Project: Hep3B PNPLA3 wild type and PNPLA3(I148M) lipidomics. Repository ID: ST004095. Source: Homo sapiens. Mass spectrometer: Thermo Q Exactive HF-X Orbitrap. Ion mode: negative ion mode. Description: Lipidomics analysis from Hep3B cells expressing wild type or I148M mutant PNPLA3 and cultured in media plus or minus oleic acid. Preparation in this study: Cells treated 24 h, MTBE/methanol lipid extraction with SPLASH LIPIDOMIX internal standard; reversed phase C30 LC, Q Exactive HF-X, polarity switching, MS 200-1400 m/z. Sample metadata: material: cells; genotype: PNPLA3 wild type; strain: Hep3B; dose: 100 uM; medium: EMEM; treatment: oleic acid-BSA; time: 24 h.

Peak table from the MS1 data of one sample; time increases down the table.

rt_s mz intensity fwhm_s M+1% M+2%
536 871.5371 5.8e4 24 - -
536 1221.4230 5.5e4 19 - -
536 242.1759 5.1e4 37 - -
537 811.5827 3.5e5 13 55 -
537 681.6146 3.1e5 9 57 -
537 552.4633 2.6e5 7 45 -
537 743.5947 2.2e5 8 56 -
537 794.5542 1.5e5 10 - -
537 294.9503 1.1e5 18 - -
537 204.8847 9.1e4 11 - -
537 715.6127 8.1e4 16 - -
537 483.4420 7.9e4 6 - -
537 205.1351 7.0e4 7 - -
537 595.3249 6.2e4 19 - -
538 819.5891 2.7e5 8 - -
538 829.5919 2.3e5 10 - -
538 727.5992 1.9e5 7 56 -
538 313.2384 7.7e4 9 - -
538 474.2856 7.6e4 12 - -
538 315.2537 6.7e4 5 - -
538 234.9290 6.6e4 12 - -
539 796.5879 1.8e5 26 - -
540 787.5223 3.3e5 9 42 -
540 795.6353 2.1e5 19 - -
540 316.9477 7.0e4 45 - -
541 1066.6537 8.7e4 5 44 -
542 275.0762 6.5e4 9 - -
542 314.1121 5.7e4 19 - -
543 1354.7843 1.1e5 6 98 -
543 857.5322 8.0e4 4 47 -
544 815.5616 7.4e4 8 43 -
545 718.5740 1.2e5 14 - -
545 881.4768 8.5e4 15 - -
545 310.9308 5.3e4 37 - -
545 520.9098 4.3e4 12 - -
546 813.4903 2.6e5 16 46 -
546 943.4475 4.7e4 14 - -
547 869.5197 1.8e5 6 49 -
547 783.5198 7.8e4 11 - -
547 820.5670 6.4e4 14 - -
547 762.5039 4.8e4 8 - -
547 210.9687 4.3e4 11 - -
548 359.0707 4.5e4 20 - -
549 691.5552 4.8e4 24 - -
550 704.4662 4.1e5 8 52 14
550 249.9779 4.1e5 4 - -
550 220.8770 3.3e5 4 - -
550 216.8791 3.0e5 4 - -
550 219.8781 2.8e5 4 - -
550 232.9308 2.2e5 5 - -
550 224.8799 2.0e5 4 - -
550 221.8782 1.9e5 4 - -
550 233.9300 1.8e5 4 - -
550 218.8773 1.5e5 4 - -
550 204.9398 8.8e4 9 - -
550 230.9314 5.8e4 5 - -
550 202.9390 4.7e4 7 - -
551 767.4869 7.6e4 7 - -
551 215.1285 5.0e4 46 - -
551 868.5699 7.7e4 17 50 -
551 703.5902 6.5e4 10 - -
551 798.6029 4.4e4 26 - -
552 749.5983 2.0e5 30 71 -
552 662.4763 1.7e5 13 - -
552 875.5076 9.8e4 13 - -
553 790.4851 1.7e5 13 46 -
553 214.4511 1.1e5 20 - -
553 745.1592 4.7e4 8 - -
553 486.9964 4.6e4 37 - -
553 1011.4822 4.6e4 13 - -
554 701.5840 3.5e5 26 58 -
554 863.5041 1.0e5 8 51 -
554 344.9789 7.5e4 18 - -
554 1017.4998 6.6e4 19 - -
554 784.5202 6.3e4 12 - -
554 682.6184 6.3e4 10 - -
554 732.5186 6.1e4 5 - -
554 943.4963 5.3e4 9 - -
554 821.5760 5.0e4 7 - -
554 843.5579 4.9e4 14 - -
554 875.4617 4.8e4 17 - -
554 719.5721 4.3e4 23 - -
555 716.5320 9.7e4 9 34 -
555 802.4648 6.7e4 7 - -
555 474.2855 4.2e4 12 - -
556 858.4741 6.6e4 15 - -
556 378.9183 5.8e4 22 - -
556 295.2277 5.6e4 17 - -
556 744.5961 5.2e4 15 - -
556 326.1872 4.4e4 17 - -
557 657.4985 1.7e5 7 31 -
557 775.6176 6.3e4 13 - -
557 876.5114 5.3e4 10 - -
558 898.5600 1.9e5 11 72 32
558 634.4452 8.3e4 11 - -
558 663.4805 7.5e4 15 - -
560 559.4000 8.3e4 6 - -
560 629.4425 6.3e4 12 - -
560 1054.6529 2.5e5 7 68 33
560 304.9138 4.6e4 43 - -
560 743.4878 4.4e4 4 - -
561 810.5314 2.6e5 10 47 18
561 889.5212 1.0e5 8 - -
561 957.5078 5.3e4 9 - -
561 265.1477 4.5e4 14 - -
562 831.5034 4.9e4 12 - -
562 832.5087 4.1e4 13 - -
562 302.8316 4.0e4 5 - -
563 210.9687 4.0e4 10 - -
564 1287.7417 6.3e4 6 46 -
564 901.4757 5.6e4 13 - -
564 771.5670 5.5e4 4 - -
564 387.1025 4.8e4 23 - -
565 804.5205 2.9e5 9 55 12
565 940.5672 2.9e5 7 52 21
565 916.5324 1.1e5 13 67 -
566 839.5055 2.1e5 8 60 -
566 949.5105 1.1e5 19 70 -
566 907.4925 8.0e4 7 51 -
566 383.3530 5.0e4 43 - -
566 694.5030 4.4e4 13 - -
567 689.4956 1.5e5 18 - -
567 250.9645 5.9e4 19 - -
567 356.1440 4.4e4 26 - -
568 1086.6800 8.9e4 6 - -
568 866.5171 8.0e4 12 56 -
568 952.4757 6.2e4 17 88 -
568 984.5208 4.2e4 5 - -
569 816.5011 3.9e5 17 - -
569 836.5456 2.3e5 14 50 -
569 742.5491 2.3e5 9 45 -
569 884.4880 1.4e5 14 53 -
569 754.5054 1.2e5 8 46 -
569 748.4340 7.5e4 12 - -
569 918.5463 7.2e4 12 40 -
569 792.5392 6.5e4 17 - -
569 748.6162 4.4e4 21 - -
569 748.8986 4.2e4 8 - -
570 660.4611 3.9e5 16 40 -
570 924.5757 6.5e4 13 - -
570 690.5003 5.6e4 18 - -
570 783.5865 4.9e4 18 - -
570 242.9942 4.5e4 23 - -
571 688.4918 3.2e5 19 - -
571 817.5045 1.7e5 18 - -
571 975.5223 7.8e4 5 80 -
571 878.4713 5.7e4 23 59 -
571 369.3373 5.3e4 10 - -
571 804.5741 4.1e4 26 - -
572 763.5023 1.0e5 14 - -
572 608.4508 8.0e4 8 33 -
572 946.4594 4.8e4 7 - -
573 680.4661 2.8e5 6 40 -
573 828.4793 2.0e5 9 52 -
573 540.4628 5.5e4 5 - -
573 744.5200 4.9e4 13 - -
573 1020.4641 4.4e4 19 - -
574 834.5372 1.5e5 4 - -
574 813.5459 6.2e4 12 - -
574 818.5075 6.1e4 17 - -
574 786.5299 6.0e4 26 - -
574 1363.0362 4.2e4 13 - -
575 706.4659 2.3e5 10 44 -
575 964.4531 5.6e4 6 - -
576 721.5503 3.6e5 13 41 14
576 896.4674 6.9e4 12 - -
576 652.4558 6.7e4 13 37 -
576 897.4698 6.5e4 8 - -
576 756.4820 4.7e4 19 - -
576 890.4508 4.6e4 6 - -
576 874.4835 4.4e4 7 59 -
577 733.5041 1.8e5 7 37 -
577 818.5545 5.3e4 8 - -
578 778.4643 5.4e4 5 - -
578 666.4926 4.5e4 10 - -
579 564.4030 2.2e5 8 42 -
580 874.5601 2.5e5 15 - -
580 207.0883 8.2e4 6 - -
580 214.4479 7.9e4 6 - -
580 911.5076 7.6e4 14 - -
580 313.0786 5.0e4 5 - -
581 951.2350 1.8e5 5 70 74
581 223.0280 6.4e4 9 - -
581 333.0952 5.1e4 15 - -
581 1019.2218 4.7e4 12 - -
582 854.4955 1.7e5 8 45 -
582 875.5634 1.4e5 13 34 -
582 922.4842 6.9e4 5 - -
582 409.3108 4.9e4 22 - -
582 972.4732 4.8e4 10 - -
583 842.5165 4.1e5 22 - -
583 910.5040 1.3e5 18 - -
583 297.1619 5.2e4 36 - -
583 716.5137 4.5e4 10 - -
584 780.5178 1.7e5 7 43 -
584 774.6120 7.9e4 13 - -
584 844.5232 6.5e4 14 - -
584 226.9654 6.3e4 8 - -
584 243.1599 4.2e4 30 - -
585 793.5032 1.6e5 8 60 -
585 993.4935 1.2e5 5 - -
585 1340.7371 9.4e4 8 - -
585 791.6129 6.2e4 15 - -
586 925.5064 3.9e5 6 53 -
586 1084.6633 2.9e5 8 75 27
586 869.5288 9.2e4 21 - -
586 805.4836 7.6e4 6 - -
586 1587.0483 5.7e4 6 140 -
586 960.5191 4.6e4 10 - -
586 454.4347 4.3e4 13 - -
586 809.6244 4.2e4 9 - -
587 573.4160 1.9e5 8 41 -
587 1226.7464 9.7e4 10 - -
587 302.8332 5.6e4 7 - -
587 827.5097 5.1e4 11 - -
587 774.6372 5.0e4 13 - -
588 714.5078 3.1e5 22 - -
588 827.5540 1.5e5 14 - -
588 1339.7335 1.4e5 6 - -
588 901.5796 7.4e4 16 - -
588 904.4873 7.3e4 23 - -
588 770.5364 7.0e4 11 - -
588 987.4762 6.3e4 5 - -
589 892.5314 1.5e5 16 - -
589 765.5282 1.1e5 10 - -
589 765.5761 9.4e4 14 70 -
589 889.5195 8.7e4 12 - -
589 798.6027 7.6e4 9 - -
589 778.5414 7.2e4 12 - -
589 775.6160 6.3e4 20 - -
589 210.8835 6.2e4 18 - -
589 794.5574 6.2e4 4 - -
590 843.5199 2.0e5 24 - -
590 900.5759 1.5e5 20 - -
590 462.3225 5.4e4 13 - -
590 203.0596 5.3e4 40 - -
590 311.2227 5.3e4 16 - -
591 777.5387 3.1e5 24 - -
591 859.5872 2.1e5 13 - -
591 727.6482 1.2e5 10 - -
591 271.2280 6.9e4 19 - -
591 486.9967 4.3e4 19 - -
592 764.5244 1.9e5 10 - -
592 891.2318 1.3e5 4 - -
592 875.9354 1.2e5 4 - -
592 727.5999 1.2e5 18 65 -
592 220.8771 9.1e4 43 - -
592 455.4103 8.9e4 16 - -
592 797.4915 7.2e4 5 - -
592 1718.0612 6.5e4 4 - -
593 1019.5084 3.8e5 6 55 -
593 1768.0735 3.3e5 4 138 58
593 715.5118 2.0e5 9 - -
593 1613.0618 1.6e5 8 94 74
593 1572.0822 1.2e5 8 75 59
593 967.4956 1.0e5 6 - -
593 220.8833 8.3e4 7 - -
593 645.4978 8.0e4 7 - -
593 748.6180 7.9e4 7 - -
593 474.2857 7.7e4 18 - -
593 220.8894 7.4e4 6 - -
593 833.5653 7.2e4 7 - -
593 861.5922 5.7e4 10 - -
593 232.9310 4.6e4 22 - -
593 773.6425 4.6e4 8 - -
594 1013.4915 2.5e5 6 44 -
594 1087.4939 1.5e5 9 56 -
594 1081.4778 1.3e5 7 55 -
594 1791.0603 1.2e5 3 - -
594 901.5057 1.1e5 7 - -
594 707.4659 6.7e4 8 - -
594 221.1346 6.4e4 5 - -
594 221.1399 5.7e4 5 - -
594 229.1443 5.3e4 18 - -
595 1225.7430 1.2e5 15 - -
595 839.6182 8.7e4 39 - -
595 1155.4818 7.6e4 7 - -
595 743.6336 6.2e4 17 - -
595 815.5635 5.7e4 6 - -
595 830.5955 4.9e4 16 - -
595 265.1480 4.6e4 5 - -
596 922.6105 1.2e5 12 - -
596 664.4774 7.0e4 8 - -
596 1149.4661 6.2e4 8 - -
596 242.1758 6.1e4 20 - -
596 211.0971 5.5e4 11 - -
596 297.2434 4.7e4 19 - -
596 228.9053 6.3e4 12 - -
596 756.5186 6.3e4 9 - -
596 710.4761 5.8e4 8 - -
596 326.1871 5.1e4 5 - -
596 224.8799 4.6e4 5 - -
596 440.4189 4.2e4 8 - -
597 804.4791 2.1e5 7 48 -
597 754.4640 1.6e5 8 42 -
597 872.4676 1.0e5 6 43 -
597 800.4741 6.2e4 5 - -
597 218.8774 4.1e4 14 - -
598 718.4820 2.5e5 6 - -
598 836.5450 2.4e5 13 45 -
598 850.4843 8.6e4 6 53 -
598 822.4517 7.5e4 7 - -
598 816.4349 7.0e4 4 - -
599 761.4964 6.9e4 4 - -
599 384.9351 5.9e4 7 - -
599 875.5645 4.9e4 6 - -
600 763.5614 2.4e5 9 52 -
600 329.0323 8.2e4 13 - -
600 740.5238 8.0e4 20 - -
600 783.5863 5.1e4 6 - -
600 660.4612 5.0e4 7 - -
600 595.3246 4.5e4 10 - -
601 780.4803 1.0e5 15 54 -
601 250.9645 4.8e4 14 - -
602 868.5321 1.1e5 10 - -
602 264.9341 4.2e4 10 - -
603 966.4704 6.8e4 10 - -
603 676.4930 6.1e4 7 - -
603 848.4673 4.4e4 7 - -
604 830.4948 3.7e5 8 53 -
604 749.4916 2.1e5 4 - -
604 730.5477 1.7e5 8 50 -
604 863.5630 1.1e5 12 - -
604 1297.7623 8.0e4 7 72 -
604 927.5228 7.8e4 3 - -
604 684.5031 7.2e4 4 - -
604 960.4575 6.3e4 8 - -
604 619.4667 6.0e4 17 - -
604 810.5649 4.1e4 5 - -
605 785.5367 2.6e5 8 42 -
605 876.5009 1.4e5 8 - -
605 892.4659 1.0e5 7 - -
605 1109.6950 5.8e4 14 109 -
606 769.5031 3.9e5 7 40 -
606 759.5616 2.9e5 12 50 -
606 529.3895 1.2e5 7 - -
606 1589.0604 9.1e4 6 - -
606 233.9301 7.1e4 19 - -
606 771.5735 6.7e4 21 - -
606 824.9917 5.9e4 12 - -
606 737.5779 5.2e4 18 - -
606 862.5599 1.9e5 16 - -
606 955.5052 6.8e4 10 - -
607 1028.5071 7.2e4 11 - -
607 878.5764 6.7e4 17 - -
607 845.5203 6.6e4 4 - -
607 398.3720 5.5e4 13 - -
607 1538.0412 4.6e4 7 100 -
608 760.5031 3.2e5 13 25 -
608 960.5198 1.9e5 12 47 -
608 1588.0565 8.8e4 7 - -
608 1204.6439 7.2e4 11 - -
608 1022.4894 6.2e4 11 - -
609 807.5027 1.9e5 6 - -
609 824.0984 7.9e4 10 - -
609 206.1360 5.5e4 12 - -
609 329.2332 5.2e4 18 - -
609 1090.4775 4.9e4 7 - -
609 215.1285 4.9e4 14 - -
610 1136.6562 3.5e5 5 53 -
610 954.5026 1.3e5 10 - -
610 1604.0899 1.2e5 7 100 53
610 1848.2132 7.8e4 6 131 72
610 1058.6406 6.3e4 4 - -
610 926.5907 5.9e4 9 - -
610 830.5967 4.8e4 5 - -
610 938.5249 4.7e4 8 - -
610 876.5713 4.6e4 14 - -
610 206.1412 4.2e4 11 - -
611 824.1246 7.9e4 7 - -
611 817.6902 7.3e4 8 - -
611 842.6311 6.2e4 9 - -
611 474.2855 6.1e4 8 - -
612 724.4941 6.5e4 9 - -
612 908.5084 5.0e4 10 - -
612 269.2123 5.0e4 21 - -
612 879.5793 4.6e4 10 - -
613 721.5000 3.4e5 16 - -
613 1630.1052 7.6e4 7 100 -
614 1516.0369 9.7e4 12 92 -
614 313.2383 5.7e4 21 - -
614 773.6409 5.7e4 7 - -
615 918.5482 3.8e5 12 - -
615 871.5337 2.1e5 8 55 -
615 895.5344 2.1e5 7 - -
615 813.4901 6.1e4 16 - -
615 791.5429 1.2e5 11 - -
615 730.6988 7.6e4 6 - -
615 736.1317 6.8e4 6 - -
616 872.4673 1.8e5 7 - -
616 244.9851 1.5e5 103 - -
616 866.4491 1.2e5 9 66 -
616 736.8688 8.2e4 4 - -
616 908.6205 6.1e4 4 - -
617 919.5511 1.9e5 12 38 -
617 1542.0505 1.5e5 9 97 -
617 708.5184 1.1e5 8 - -
618 1500.0022 1.1e5 6 100 -
618 740.5039 9.5e4 7 - -
618 239.0922 8.5e4 5 - -
